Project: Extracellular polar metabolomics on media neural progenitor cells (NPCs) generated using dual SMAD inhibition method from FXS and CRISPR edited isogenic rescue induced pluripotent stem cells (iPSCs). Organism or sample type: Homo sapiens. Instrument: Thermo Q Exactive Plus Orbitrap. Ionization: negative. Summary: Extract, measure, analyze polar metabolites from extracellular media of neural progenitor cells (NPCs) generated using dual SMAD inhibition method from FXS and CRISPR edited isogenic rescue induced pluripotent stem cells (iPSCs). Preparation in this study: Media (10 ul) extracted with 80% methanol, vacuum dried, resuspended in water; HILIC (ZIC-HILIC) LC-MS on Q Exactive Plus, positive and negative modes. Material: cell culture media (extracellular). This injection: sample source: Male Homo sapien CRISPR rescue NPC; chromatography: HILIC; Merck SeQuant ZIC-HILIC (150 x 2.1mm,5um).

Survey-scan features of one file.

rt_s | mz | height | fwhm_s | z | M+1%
402 | 265.148 | 2.8e5 | 77 | 1 | 15
402 | 111.055 | 2.2e5 | 6 | - | -
402 | 94.003 | 2.0e5 | 6 | - | -
402 | 146.054 | 1.4e5 | 17 | - | -
402 | 76.003 | 1.4e5 | 6 | - | -
402 | 171.138 | 1.3e5 | 100 | - | -
402 | 103.998 | 1.2e5 | 87 | - | -
402 | 145.061 | 1.1e5 | 46 | - | -
402 | 115.014 | 1.1e5 | 6 | - | -
402 | 174.022 | 1.1e5 | 27 | - | -
402 | 140.034 | 1.0e5 | 67 | - | -
402 | 98.035 | 9.9e4 | 7 | - | -
402 | 170.081 | 9.2e4 | 17 | - | -
402 | 99.044 | 9.1e4 | 20 | - | -
402 | 118.003 | 8.8e4 | 16 | - | -
402 | 317.112 | 8.4e4 | 10 | - | -
402 | 121.003 | 8.2e4 | 20 | - | -
402 | 104.024 | 7.7e4 | 6 | - | -
402 | 194.012 | 7.6e4 | 9 | - | -
402 | 200.023 | 6.8e4 | 11 | - | -
402 | 294.135 | 5.7e4 | 40 | - | -
404 | 88.039 | 4.0e5 | 133 | - | -
404 | 139.006 | 2.8e5 | 44 | - | -
404 | 238.127 | 1.5e5 | 74 | - | -
404 | 358.003 | 1.1e5 | 23 | - | -
404 | 136.990 | 1.0e5 | 56 | - | -
404 | 143.070 | 8.1e4 | 33 | - | -
404 | 366.053 | 8.0e4 | 34 | - | -
404 | 149.035 | 7.6e4 | 6 | - | -
404 | 132.065 | 7.0e4 | 7 | - | -
404 | 118.050 | 6.6e4 | 7 | - | -
405 | 93.033 | 6.6e5 | 10 | - | -
405 | 105.018 | 6.3e5 | 17 | - | -
405 | 163.039 | 4.3e5 | 13 | - | -
405 | 522.183 | 1.5e5 | 13 | - | -
405 | 181.063 | 1.1e5 | 13 | - | -
405 | 196.028 | 8.9e4 | 13 | - | -
405 | 411.089 | 7.6e4 | 76 | - | -
405 | 388.892 | 6.2e4 | 16 | - | -
405 | 343.064 | 5.5e4 | 49 | - | -
405 | 342.120 | 1.8e5 | 14 | 1 | 27
405 | 433.010 | 1.1e5 | 14 | - | -
405 | 434.006 | 6.1e4 | 14 | - | -
407 | 202.048 | 5.4e5 | 20 | - | -
407 | 413.999 | 4.0e5 | 13 | 1 | 20
407 | 169.097 | 3.1e5 | 79 | - | -
407 | 440.148 | 2.0e5 | 15 | - | -
407 | 134.060 | 1.9e5 | 14 | - | -
407 | 150.055 | 1.6e5 | 19 | - | -
407 | 403.172 | 1.1e5 | 9 | 1 | 17
407 | 484.880 | 9.8e4 | 40 | - | -
407 | 252.088 | 8.1e4 | 16 | - | -
407 | 594.211 | 8.0e4 | 15 | - | -
407 | 456.122 | 6.0e4 | 10 | - | -
407 | 136.039 | 6.0e4 | 7 | - | -
407 | 267.066 | 2.3e5 | 83 | - | -
408 | 325.184 | 6.1e5 | 76 | - | -
408 | 432.009 | 5.3e5 | 13 | - | -
408 | 135.044 | 5.1e5 | 29 | - | -
408 | 141.018 | 4.6e5 | 80 | - | -
408 | 119.049 | 2.6e5 | 13 | - | -
408 | 399.097 | 2.4e5 | 9 | 1 | 18
408 | 94.976 | 2.1e5 | 6 | - | -
408 | 447.164 | 2.0e5 | 10 | 1 | 16
408 | 586.179 | 1.6e5 | 10 | 1 | 39
408 | 94.992 | 1.3e5 | 14 | - | -
408 | 336.022 | 1.3e5 | 11 | - | -
408 | 78.973 | 8.0e4 | 9 | - | -
408 | 154.959 | 7.5e4 | 7 | - | -
408 | 265.044 | 7.2e4 | 7 | - | -
408 | 208.061 | 6.8e4 | 7 | - | -
408 | 360.130 | 6.4e4 | 14 | - | -
408 | 396.865 | 6.4e4 | 19 | - | -
408 | 154.050 | 6.1e4 | 10 | - | -
408 | 258.044 | 7.8e4 | 11 | - | -
409 | 391.155 | 3.9e5 | 16 | 1 | 18
409 | 140.071 | 2.2e5 | 88 | - | -
409 | 405.105 | 2.1e5 | 16 | 1 | 28
409 | 235.121 | 1.9e5 | 90 | - | -
409 | 419.155 | 9.9e4 | 15 | - | -
409 | 221.154 | 9.0e4 | 69 | - | -
409 | 390.064 | 8.0e4 | 15 | - | -
409 | 231.100 | 5.8e4 | 4 | - | -
409 | 195.051 | 5.8e4 | 6 | - | -
411 | 93.033 | 7.0e5 | 10 | - | -
411 | 341.109 | 2.3e5 | 84 | - | -
411 | 218.104 | 1.0e5 | 26 | - | -
411 | 94.950 | 9.1e4 | 53 | - | -
411 | 152.034 | 7.3e4 | 10 | - | -
411 | 281.045 | 5.8e4 | 64 | - | -
412 | 253.086 | 1.7e5 | 15 | - | -
412 | 290.008 | 1.2e5 | 16 | - | -
412 | 238.108 | 1.1e5 | 77 | - | -
412 | 236.105 | 7.5e4 | 61 | - | -
412 | 308.013 | 5.5e4 | 14 | - | -
413 | 242.041 | 1.0e5 | 23 | - | -
414 | 173.046 | 3.8e5 | 36 | - | -
414 | 119.060 | 2.2e5 | 24 | - | -
414 | 196.062 | 2.2e5 | 31 | - | -
414 | 212.094 | 1.8e5 | 41 | - | -
414 | 165.077 | 1.6e5 | 46 | - | -
414 | 212.057 | 1.6e5 | 19 | - | -
414 | 165.018 | 1.6e5 | 66 | - | -
414 | 137.939 | 1.4e5 | 29 | - | -
414 | 158.035 | 1.3e5 | 20 | - | -
414 | 182.046 | 1.3e5 | 14 | - | -
414 | 162.030 | 1.2e5 | 17 | - | -
414 | 213.077 | 1.2e5 | 6 | - | -
414 | 137.046 | 1.0e5 | 9 | - | -
414 | 141.029 | 7.4e4 | 6 | - | -
414 | 154.098 | 7.4e4 | 16 | - | -
414 | 144.019 | 7.4e4 | 7 | - | -
414 | 94.971 | 7.3e4 | 9 | - | -
414 | 234.099 | 5.8e4 | 4 | - | -
415 | 90.008 | 7.1e5 | 37 | - | -
415 | 136.050 | 6.3e5 | 11 | - | -
415 | 120.065 | 5.9e5 | 60 | - | -
415 | 198.078 | 4.3e5 | 43 | - | -
415 | 217.102 | 4.1e5 | 17 | - | -
415 | 94.003 | 2.5e5 | 6 | - | -
415 | 116.024 | 2.5e5 | 23 | - | -
415 | 188.057 | 2.3e5 | 41 | - | -
415 | 94.976 | 2.1e5 | 14 | - | -
415 | 205.072 | 1.6e5 | 26 | - | -
415 | 193.072 | 1.5e5 | 93 | - | -
415 | 155.035 | 1.5e5 | 14 | - | -
415 | 198.088 | 1.2e5 | 14 | - | -
415 | 248.080 | 1.0e5 | 70 | - | -
415 | 149.035 | 1.0e5 | 20 | - | -
415 | 98.035 | 9.2e4 | 9 | - | -
415 | 94.983 | 8.4e4 | 10 | - | -
415 | 151.061 | 8.2e4 | 14 | - | -
415 | 328.925 | 8.0e4 | 33 | - | -
415 | 468.042 | 8.0e4 | 17 | 1 | 23
415 | 96.044 | 7.9e4 | 33 | - | -
415 | 219.088 | 7.4e4 | 7 | - | -
415 | 264.100 | 6.9e4 | 11 | - | -
415 | 196.028 | 6.8e4 | 6 | - | -
415 | 164.065 | 6.6e4 | 7 | - | -
415 | 97.003 | 6.4e4 | 9 | - | -
417 | 180.077 | 1.0e5 | 20 | - | -
417 | 146.024 | 1.0e5 | 84 | - | -
417 | 139.039 | 9.0e4 | 36 | - | -
417 | 122.071 | 8.6e4 | 11 | - | -
417 | 220.083 | 7.3e4 | 17 | - | -
418 | 172.963 | 7.4e4 | 6 | - | -
418 | 136.076 | 6.0e4 | 9 | - | -
419 | 174.961 | 2.7e5 | 70 | - | -
419 | 294.888 | 2.0e5 | 24 | - | -
419 | 162.022 | 1.0e5 | 10 | - | -
419 | 117.055 | 8.2e4 | 10 | - | -
419 | 78.958 | 5.7e4 | 6 | - | -
420 | 311.902 | 1.8e5 | 34 | 1 | 7
421 | 156.943 | 4.6e5 | 66 | - | -
421 | 124.006 | 1.3e5 | 60 | - | -
421 | 103.002 | 1.1e5 | 29 | - | -
421 | 156.951 | 9.3e4 | 24 | - | -
421 | 185.111 | 8.2e4 | 26 | - | -
421 | 170.081 | 7.1e4 | 11 | - | -
421 | 220.101 | 5.5e4 | 10 | - | -
422 | 293.891 | 2.7e5 | 24 | - | -
422 | 94.983 | 1.7e5 | 6 | - | -
422 | 369.153 | 9.9e4 | 11 | 1 | 12
422 | 371.868 | 9.5e4 | 37 | - | -
422 | 234.932 | 7.2e4 | 16 | - | -
422 | 207.088 | 6.6e4 | 10 | - | -
422 | 152.071 | 6.3e4 | 6 | - | -
422 | 192.077 | 5.9e4 | 6 | - | -
422 | 499.150 | 5.5e4 | 70 | - | -
423 | 342.120 | 1.5e5 | 11 | 1 | 21
423 | 222.078 | 7.1e4 | 20 | - | -
424 | 94.976 | 2.1e5 | 14 | - | -
424 | 94.991 | 1.3e5 | 10 | - | -
424 | 215.093 | 9.1e4 | 24 | - | -
424 | 95.060 | 6.5e4 | 19 | - | -
424 | 197.082 | 6.5e4 | 6 | - | -
424 | 235.921 | 5.9e4 | 9 | - | -
425 | 108.019 | 5.9e5 | 9 | - | -
425 | 190.073 | 3.2e5 | 44 | - | -
425 | 94.003 | 2.5e5 | 7 | - | -
425 | 76.003 | 1.9e5 | 7 | - | -
425 | 162.078 | 1.7e5 | 20 | - | -
425 | 104.024 | 1.4e5 | 6 | - | -
425 | 142.040 | 1.3e5 | 20 | - | -
425 | 94.040 | 1.2e5 | 7 | - | -
425 | 79.029 | 1.1e5 | 6 | - | -
425 | 215.068 | 1.0e5 | 20 | - | -
425 | 97.003 | 9.8e4 | 6 | - | -
425 | 172.051 | 9.6e4 | 6 | - | -
425 | 199.062 | 9.6e4 | 9 | - | -
425 | 98.035 | 9.4e4 | 9 | - | -
425 | 137.046 | 9.2e4 | 9 | - | -
425 | 141.066 | 8.9e4 | 87 | - | -
425 | 84.019 | 8.7e4 | 7 | - | -
425 | 190.061 | 8.7e4 | 11 | - | -
425 | 151.061 | 8.6e4 | 6 | - | -
425 | 115.050 | 8.5e4 | 27 | - | -
425 | 147.055 | 8.2e4 | 23 | - | -
425 | 108.032 | 7.8e4 | 9 | - | -
425 | 162.959 | 5.7e4 | 10 | - | -
